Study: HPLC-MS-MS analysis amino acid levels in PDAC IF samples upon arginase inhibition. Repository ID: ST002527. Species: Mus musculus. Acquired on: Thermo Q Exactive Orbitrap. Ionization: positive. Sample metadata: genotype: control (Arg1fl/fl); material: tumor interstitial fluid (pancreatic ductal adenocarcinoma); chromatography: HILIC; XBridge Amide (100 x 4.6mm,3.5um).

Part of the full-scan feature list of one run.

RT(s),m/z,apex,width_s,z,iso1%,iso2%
256,230.248,4.9e5,10,1,14,-
256,482.324,4.9e5,7,1,28,-
256,494.324,4.8e5,7,1,29,-
256,464.313,4.4e5,9,1,23,-
256,218.982,4.2e5,25,-,-,-
256,372.310,3.7e5,6,1,21,-
256,484.206,3.5e5,7,-,-,-
256,481.240,3.1e5,7,1,19,-
256,353.232,3.1e5,7,-,-,-
256,398.326,3.0e5,6,1,28,-
256,372.347,2.6e5,9,-,-,-
256,246.206,2.5e5,17,-,-,-
256,437.214,2.5e5,7,1,20,-
256,478.292,2.4e5,7,-,-,-
256,489.162,2.1e5,7,-,-,-
256,454.292,2.1e5,7,-,-,-
256,393.187,2.0e5,9,-,-,-
256,480.309,2.0e5,7,1,26,-
256,460.311,2.0e5,9,1,18,-
256,423.198,2.0e5,7,-,-,-
256,391.188,1.8e5,10,-,-,-
256,416.285,1.8e5,7,-,-,-
256,468.308,1.7e5,6,-,-,-
256,228.269,1.6e5,7,-,-,-
256,349.162,1.4e5,10,-,-,-
256,462.297,1.4e5,7,-,-,-
256,190.144,1.3e5,9,-,-,-
256,328.233,1.2e5,9,-,-,-
256,288.228,1.2e5,22,-,-,-
256,317.211,1.2e5,9,-,-,-
256,402.358,1.2e5,7,-,-,-
256,446.295,1.1e5,7,-,-,-
256,248.212,1.1e5,7,-,-,-
256,464.335,1.0e5,6,-,-,-
256,489.314,9.9e4,6,-,-,-
256,430.389,9.9e4,7,-,-,-
256,201.160,9.6e4,10,-,-,-
256,490.321,9.3e4,9,-,-,-
256,450.358,9.2e4,6,-,-,-
256,358.243,9.2e4,9,-,-,-
